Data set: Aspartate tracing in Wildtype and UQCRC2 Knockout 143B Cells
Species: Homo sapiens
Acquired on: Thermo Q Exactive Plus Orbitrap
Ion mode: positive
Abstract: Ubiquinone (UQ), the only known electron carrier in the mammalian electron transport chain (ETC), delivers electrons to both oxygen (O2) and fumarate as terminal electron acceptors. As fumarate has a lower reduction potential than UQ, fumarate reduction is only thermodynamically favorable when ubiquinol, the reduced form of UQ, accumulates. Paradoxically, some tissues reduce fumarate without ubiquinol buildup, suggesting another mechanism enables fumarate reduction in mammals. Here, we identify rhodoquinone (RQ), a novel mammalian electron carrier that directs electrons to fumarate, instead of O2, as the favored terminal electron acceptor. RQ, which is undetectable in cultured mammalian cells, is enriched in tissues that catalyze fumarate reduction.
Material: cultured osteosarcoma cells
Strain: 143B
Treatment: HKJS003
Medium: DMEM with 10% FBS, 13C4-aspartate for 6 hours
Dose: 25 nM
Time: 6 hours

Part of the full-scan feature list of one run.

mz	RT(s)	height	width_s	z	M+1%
71.073	529	2.1e5	10	-	-
396.164	531	2.5e5	27	-	-
80.050	531	2.0e5	16	-	-
130.032	533	2.7e5	10	-	-
131.034	533	2.3e5	17	-	-
131.047	533	1.2e5	16	-	-
120.102	533	9.8e4	27	-	-
264.047	534	2.7e5	19	-	-
85.029	534	2.2e5	16	-	-
572.186	534	2.1e5	10	-	-
153.077	537	1.7e5	14	-	-
76.040	537	1.3e5	14	-	-
263.049	538	1.9e5	26	-	-
387.045	538	1.7e5	9	-	-
250.093	538	1.5e5	10	-	-
79.042	538	1.4e5	11	-	-
149.057	540	2.5e5	13	-	-
353.095	540	2.2e5	14	-	-
284.032	540	1.2e5	9	-	-
317.082	541	1.9e5	9	-	-
285.119	541	1.0e5	14	-	-
218.222	541	6.7e4	16	-	-
116.071	543	2.6e5	16	-	-
263.054	543	2.4e5	10	-	-
118.061	543	1.9e5	13	-	-
114.055	543	1.7e5	13	-	-
141.066	543	1.2e5	9	-	-
215.094	543	9.3e4	26	-	-
148.074	543	8.7e4	12	-	-
214.058	543	8.3e4	6	-	-
199.185	543	5.8e4	10	-	-
212.105	544	1.4e5	49	-	-
185.110	544	1.1e5	17	-	-
264.054	544	8.7e4	14	-	-
373.030	544	6.7e4	12	-	-
144.102	544	6.6e4	9	-	-
284.053	544	6.4e4	6	-	-
450.018	544	6.2e4	14	-	-
341.030	544	4.7e4	12	-	-
346.046	546	1.3e5	13	-	-
101.071	546	9.8e4	40	-	-
129.066	546	8.8e4	22	-	-
303.067	546	7.7e4	7	-	-
182.117	546	4.3e4	48	-	-
331.076	547	4.7e4	9	-	-
157.074	547	4.5e4	36	-	-
213.112	547	4.1e4	10	-	-
137.060	547	3.8e4	29	-	-
74.024	549	2.2e5	12	-	-
340.027	549	1.7e5	19	-	-
120.048	549	1.6e5	13	-	-
212.086	549	1.4e5	23	-	-
187.001	549	1.3e5	14	-	-
170.092	549	1.2e5	29	-	-
93.045	549	1.2e5	17	-	-
271.103	549	1.1e5	12	-	-
76.031	549	1.1e5	13	-	-
230.991	549	9.8e4	13	-	-
323.001	549	9.3e4	10	-	-
141.983	549	8.7e4	16	-	-
90.055	549	8.4e4	30	-	-
470.143	549	7.8e4	23	-	-
550.627	549	5.7e4	29	-	-
235.004	549	5.6e4	10	-	-
758.220	549	4.8e4	10	-	-
89.073	549	4.6e4	10	-	-
170.057	549	3.7e4	16	-	-
308.279	549	3.0e4	10	-	-
139.988	550	1.9e5	20	-	-
91.029	550	1.0e5	137	-	-
137.055	550	8.8e4	16	-	-
428.178	550	4.7e4	16	-	-
417.090	550	4.3e4	13	-	-
212.109	550	4.2e4	19	-	-
212.103	551	9.8e4	30	-	-
197.040	551	4.8e4	10	-	-
188.107	551	4.3e4	165	-	-
237.996	551	4.2e4	16	-	-
388.253	551	3.8e4	12	-	-
114.066	553	2.6e5	17	-	-
395.108	553	2.5e5	17	-	-
519.178	553	1.8e5	29	1	19
195.016	553	6.5e4	16	-	-
310.113	553	6.4e4	13	-	-
741.124	553	6.1e4	9	-	-
315.058	553	5.3e4	14	-	-
561.196	553	4.4e4	14	-	-
132.077	554	2.7e5	16	-	-
290.020	554	2.3e5	17	-	-
519.126	554	1.6e5	16	-	-
611.099	554	1.4e5	29	-	-
445.060	554	1.1e5	13	-	-
234.025	554	1.1e5	19	-	-
213.040	554	9.9e4	13	-	-
126.055	554	9.5e4	28	-	-
292.102	554	6.5e4	12	-	-
841.102	554	6.0e4	15	-	-
757.088	554	5.1e4	13	-	-
171.142	554	4.7e4	14	-	-
308.072	554	4.5e4	22	-	-
343.164	554	3.7e4	7	-	-
173.165	554	3.6e4	28	-	-
819.123	556	1.3e5	13	1	32
168.065	556	9.1e4	22	-	-
616.044	556	6.8e4	13	-	-
231.988	556	5.4e4	17	-	-
249.999	556	4.8e4	14	-	-
405.009	557	1.8e5	15	-	-
194.032	557	1.0e5	16	-	-
112.051	557	7.3e4	19	-	-
615.153	557	6.9e4	20	-	-
136.048	557	6.4e4	20	-	-
483.045	557	4.7e4	9	-	-
423.130	559	1.3e5	14	-	-
456.200	559	1.2e5	19	-	-
324.058	559	1.1e5	17	-	-
124.040	559	8.1e4	10	-	-
205.082	559	7.9e4	17	-	-
422.035	559	6.0e4	10	-	-
97.029	559	5.9e4	41	-	-
426.991	559	3.8e4	17	-	-
248.123	559	3.7e4	12	-	-
275.039	560	6.7e4	16	-	-
169.072	562	6.6e4	17	-	-
192.032	562	5.4e4	15	-	-
388.180	562	5.0e4	15	-	-
399.250	562	4.2e4	17	-	-
82.066	562	3.8e4	13	-	-
646.043	562	3.7e4	13	-	-
630.071	563	1.8e5	25	1	22
102.128	563	1.2e5	183	-	-
260.052	563	7.8e4	16	-	-
142.134	563	6.1e4	46	-	-
223.096	563	4.2e4	15	-	-
129.070	563	3.8e4	20	-	-
243.185	564	1.9e5	10	-	-
183.185	564	1.1e5	26	-	-
653.145	564	6.4e4	16	-	-
133.076	564	5.5e4	32	-	-
217.107	564	4.7e4	15	-	-
516.425	564	4.3e4	36	-	-
121.029	564	3.9e4	13	-	-
122.096	564	3.9e4	93	-	-
259.092	564	3.6e4	12	-	-
164.067	566	8.8e4	25	-	-
258.662	566	4.2e4	25	-	-
267.143	566	4.1e4	48	-	-
122.081	566	3.5e4	20	-	-
82.014	569	2.4e5	36	1	13
234.001	569	5.4e4	10	-	-
235.111	569	5.0e4	15	-	-
158.165	569	4.9e4	17	-	-
213.123	569	4.1e4	25	-	-
347.166	569	3.4e4	9	-	-
442.184	569	3.2e4	10	-	-
611.183	569	3.1e4	9	-	-
262.150	570	1.1e5	13	-	-
214.969	570	9.1e4	13	-	-
255.064	570	8.9e4	15	-	-
365.104	570	8.4e4	20	-	-
259.128	570	6.5e4	15	-	-
284.961	570	4.1e4	19	-	-
429.278	570	3.1e4	16	-	-
664.114	570	3.0e4	12	-	-
255.195	570	2.8e4	9	-	-
105.045	570	2.8e4	7	-	-
271.143	572	1.5e5	13	-	-
204.134	572	1.1e5	10	-	-
275.171	572	8.8e4	12	-	-
157.988	572	6.9e4	41	-	-
158.986	572	5.8e4	23	-	-
303.177	572	4.9e4	25	-	-
176.961	572	4.1e4	15	-	-
212.081	572	4.0e4	17	-	-
126.128	572	3.6e4	12	-	-
275.090	572	3.4e4	7	-	-
458.383	572	3.4e4	17	-	-
270.964	572	3.2e4	9	-	-
232.140	573	2.6e5	10	-	-
241.031	573	1.4e5	16	-	-
115.964	573	1.4e5	28	-	-
156.990	573	1.3e5	28	-	-
346.046	573	1.3e5	16	-	-
299.121	573	9.3e4	13	-	-
261.155	573	6.6e4	12	-	-
289.161	573	6.4e4	7	-	-
117.960	573	5.8e4	26	-	-
199.169	573	4.8e4	46	-	-
137.025	573	2.5e4	10	-	-
262.103	575	7.6e4	33	-	-
187.071	576	1.2e5	16	-	-
171.156	576	5.4e4	15	-	-
352.054	576	4.0e4	9	-	-
282.279	576	3.7e4	41	-	-
232.100	576	3.5e4	13	-	-
191.066	576	3.4e4	12	-	-
171.145	578	1.1e5	15	-	-
235.092	578	6.8e4	25	-	-
253.008	578	6.3e4	16	-	-
236.957	578	5.7e4	16	-	-
